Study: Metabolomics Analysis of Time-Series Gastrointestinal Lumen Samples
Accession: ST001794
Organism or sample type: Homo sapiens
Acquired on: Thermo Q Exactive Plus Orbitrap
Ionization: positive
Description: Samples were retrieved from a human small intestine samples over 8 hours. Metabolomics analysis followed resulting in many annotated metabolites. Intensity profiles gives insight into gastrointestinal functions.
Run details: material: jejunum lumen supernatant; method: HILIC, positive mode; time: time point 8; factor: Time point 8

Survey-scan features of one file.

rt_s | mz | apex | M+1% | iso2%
492 | 133.0742 | 1.5e6 | - | -
492 | 377.2153 | 6.7e5 | - | -
492 | 269.1848 | 6.3e5 | - | -
492 | 244.1412 | 6.1e5 | - | -
492 | 136.0931 | 3.5e5 | - | -
492 | 348.1775 | 6.0e5 | 12 | -
492 | 114.0665 | 4.0e5 | - | -
492 | 318.1669 | 3.5e5 | - | -
492 | 228.1348 | 3.4e5 | - | -
493 | 465.2832 | 2.3e6 | 23 | -
493 | 268.1276 | 1.8e6 | 12 | -
493 | 303.1460 | 1.2e6 | - | -
493 | 278.1178 | 7.4e5 | - | -
493 | 658.3788 | 5.4e5 | 37 | -
493 | 325.1766 | 4.4e5 | - | -
493 | 217.1301 | 3.5e5 | - | -
493 | 229.1188 | 3.1e5 | - | -
493 | 260.1613 | 2.7e6 | 11 | -
493 | 227.1009 | 2.2e6 | 8 | -
493 | 282.1433 | 1.3e6 | - | -
493 | 361.2091 | 1.1e6 | 15 | -
493 | 314.1719 | 7.9e5 | 16 | -
493 | 680.3608 | 7.7e5 | 31 | -
493 | 342.1568 | 6.7e5 | 18 | -
493 | 511.2502 | 6.5e5 | - | -
493 | 511.1646 | 5.9e5 | - | -
493 | 424.2176 | 4.5e5 | - | -
493 | 487.2651 | 4.5e5 | 21 | 69
493 | 146.0816 | 4.4e5 | - | -
493 | 320.1248 | 4.2e5 | - | -
493 | 283.1297 | 3.8e5 | - | -
493 | 300.0998 | 3.4e5 | - | -
493 | 332.1825 | 3.2e5 | - | -
493 | 425.2516 | 3.1e5 | - | -
493 | 339.1648 | 2.8e5 | - | -
494 | 383.1910 | 1.2e6 | - | -
494 | 359.2662 | 9.2e5 | - | -
494 | 187.1082 | 9.2e5 | - | -
494 | 247.0933 | 6.3e5 | - | -
494 | 276.1563 | 6.2e5 | - | -
494 | 298.1383 | 4.8e5 | - | -
494 | 198.0879 | 3.3e5 | - | -
494 | 270.1459 | 3.2e5 | - | -
494 | 134.0814 | 6.4e5 | - | -
495 | 266.1606 | 1.9e6 | 13 | -
495 | 176.0922 | 8.2e5 | - | -
495 | 485.2343 | 7.0e5 | 17 | -
495 | 270.0858 | 4.1e5 | - | -
495 | 102.1280 | 1.5e6 | - | -
495 | 337.1115 | 1.3e6 | 14 | -
495 | 122.0967 | 7.8e5 | - | -
495 | 239.1033 | 3.5e5 | - | -
495 | 215.1033 | 2.8e5 | - | -
496 | 479.1384 | 1.5e6 | 19 | -
496 | 291.1436 | 4.5e5 | - | -
496 | 264.1020 | 3.9e5 | - | -
496 | 286.0840 | 3.5e5 | - | -
496 | 636.3006 | 9.8e5 | 31 | -
496 | 100.1123 | 6.3e5 | - | -
496 | 658.2827 | 5.5e5 | 34 | -
497 | 102.1280 | 1.6e6 | - | -
497 | 229.1189 | 9.9e5 | - | -
497 | 288.1562 | 3.0e5 | - | -
497 | 281.1140 | 1.1e6 | 16 | -
497 | 321.0801 | 6.6e5 | 14 | -
497 | 214.0326 | 5.5e5 | - | -
497 | 307.1009 | 3.0e5 | - | -
498 | 320.1826 | 5.9e5 | 7 | -
498 | 244.0934 | 4.2e5 | - | -
498 | 332.1350 | 3.3e5 | - | -
498 | 98.0967 | 3.1e5 | - | -
498 | 310.1393 | 2.9e5 | - | -
499 | 381.1776 | 4.5e5 | 20 | -
499 | 474.1976 | 3.6e5 | - | -
499 | 88.0759 | 2.4e6 | - | -
499 | 263.0746 | 1.9e6 | 10 | -
499 | 102.1280 | 1.5e6 | - | -
499 | 83.0606 | 9.8e5 | - | -
500 | 281.1869 | 4.2e5 | 11 | -
500 | 279.1018 | 3.0e5 | - | -
500 | 266.1607 | 2.2e6 | 13 | -
500 | 258.1344 | 2.9e5 | - | -
501 | 306.1667 | 8.7e5 | 11 | -
501 | 456.3192 | 7.3e5 | 20 | -
501 | 276.1563 | 6.2e5 | - | -
501 | 431.3853 | 2.7e5 | - | -
501 | 547.3253 | 2.6e5 | - | -
501 | 83.0606 | 1.9e6 | 5 | -
501 | 318.1670 | 3.1e5 | - | -
502 | 246.1456 | 1.1e6 | 13 | -
502 | 362.1932 | 6.0e5 | - | -
502 | 206.1030 | 3.6e5 | - | -
503 | 125.0973 | 2.1e6 | 5 | -
503 | 118.0865 | 2.0e6 | - | -
503 | 335.0958 | 1.3e6 | 12 | -
503 | 102.0552 | 1.3e6 | - | -
503 | 115.1233 | 1.2e6 | - | -
503 | 161.0925 | 8.5e5 | - | -
503 | 122.0967 | 8.0e5 | - | -
503 | 545.3105 | 4.4e5 | 47 | -
503 | 164.0298 | 3.6e5 | - | -
503 | 280.1398 | 3.3e5 | - | -
504 | 382.2459 | 6.7e5 | 22 | -
504 | 347.1935 | 6.3e5 | 17 | -
504 | 203.1143 | 5.3e5 | - | -
504 | 397.1706 | 4.8e5 | 10 | -
504 | 294.1458 | 4.3e5 | - | -
504 | 107.0866 | 4.3e5 | - | -
504 | 79.0916 | 4.2e5 | - | -
504 | 375.1885 | 3.9e5 | - | -
504 | 112.0872 | 3.7e5 | - | -
504 | 389.2040 | 3.6e5 | - | -
504 | 411.1861 | 2.6e5 | - | -
504 | 310.1406 | 1.8e6 | 15 | -
504 | 72.0810 | 1.4e6 | - | -
504 | 464.2151 | 4.6e5 | - | -
504 | 332.1229 | 3.8e5 | - | -
504 | 348.1777 | 3.2e5 | - | -
504 | 527.1596 | 2.8e5 | 17 | -
504 | 377.0855 | 2.7e5 | - | -
505 | 269.1140 | 2.5e6 | 11 | -
505 | 291.0960 | 7.9e5 | - | -
505 | 244.1299 | 6.2e5 | - | -
505 | 369.1755 | 5.8e5 | 15 | -
505 | 340.1509 | 3.3e5 | - | -
505 | 362.1332 | 2.9e5 | - | -
505 | 88.0759 | 2.4e6 | - | -
505 | 247.1296 | 1.6e6 | 11 | 5
505 | 214.0300 | 4.4e5 | - | -
506 | 83.0606 | 7.6e5 | - | -
506 | 288.1561 | 3.9e5 | - | -
506 | 148.0430 | 3.9e5 | - | -
506 | 118.0654 | 2.4e6 | - | -
506 | 114.0917 | 8.7e5 | - | -
507 | 102.1280 | 1.4e6 | - | -
507 | 510.2547 | 6.1e5 | 29 | -
507 | 488.2727 | 5.6e5 | - | -
507 | 423.1888 | 3.6e5 | 23 | -
507 | 439.2673 | 3.3e5 | - | -
507 | 320.1612 | 3.0e5 | - | -
508 | 115.1233 | 1.1e6 | - | -
508 | 183.0746 | 6.1e5 | - | -
508 | 262.1406 | 5.0e5 | - | -
508 | 284.1225 | 3.9e5 | - | -
508 | 273.1088 | 2.1e6 | 10 | -
508 | 311.1245 | 5.1e5 | 16 | -
508 | 304.1511 | 3.6e5 | - | -
509 | 296.1249 | 9.9e5 | 12 | -
509 | 318.1070 | 4.3e5 | - | -
509 | 298.1381 | 3.2e5 | - | -
509 | 412.1811 | 3.0e5 | - | -
509 | 205.1188 | 1.9e6 | 8 | -
509 | 276.1562 | 8.9e5 | 10 | -
510 | 306.1668 | 1.3e6 | 15 | -
510 | 265.1224 | 6.5e5 | - | -
510 | 390.1984 | 5.2e5 | 19 | -
510 | 328.1488 | 5.1e5 | - | -
510 | 300.1086 | 4.3e5 | - | -
510 | 367.1221 | 2.3e6 | 15 | 4
510 | 251.1763 | 5.2e5 | 8 | -
510 | 183.0868 | 4.5e5 | - | -
510 | 401.2880 | 2.8e5 | - | -
510 | 373.2566 | 2.7e5 | - | -
511 | 303.1672 | 1.1e6 | 10 | -
511 | 325.1492 | 1.1e6 | 16 | -
511 | 258.1109 | 7.8e5 | 6 | -
511 | 318.1669 | 4.8e5 | - | -
511 | 411.1861 | 3.6e5 | - | -
511 | 214.1507 | 3.5e5 | - | -
511 | 320.1826 | 3.3e5 | - | -
511 | 202.0693 | 3.1e5 | - | -
511 | 401.2040 | 2.7e5 | - | -
511 | 360.1869 | 2.7e5 | - | -
511 | 72.0810 | 1.5e6 | - | -
511 | 76.0395 | 1.4e6 | - | -
511 | 155.0931 | 7.4e5 | - | -
511 | 415.1631 | 3.1e5 | - | -
511 | 102.1280 | 1.4e6 | - | -
511 | 115.1233 | 1.1e6 | - | -
512 | 75.0999 | 1.4e6 | - | -
512 | 367.1615 | 7.7e5 | 18 | -
512 | 127.0391 | 7.0e5 | - | -
512 | 381.0804 | 6.2e5 | - | -
512 | 97.0285 | 6.0e5 | - | -
512 | 302.1242 | 4.5e5 | - | -
512 | 389.1442 | 3.6e5 | - | -
512 | 439.1431 | 3.0e5 | - | -
512 | 418.1565 | 1.5e6 | 18 | -
512 | 374.2043 | 6.3e5 | 15 | -
512 | 206.1030 | 5.5e5 | - | -
512 | 347.1936 | 3.1e5 | - | -
513 | 268.1275 | 3.6e5 | - | -
513 | 269.1143 | 2.9e5 | - | -
513 | 289.0927 | 1.4e6 | 19 | -
513 | 342.1405 | 2.9e5 | - | -
514 | 343.1245 | 1.8e6 | 14 | -
514 | 163.0605 | 1.7e6 | 9 | -
514 | 180.0871 | 1.4e6 | 8 | -
514 | 198.0979 | 1.0e6 | - | -
514 | 259.0821 | 7.2e5 | - | -
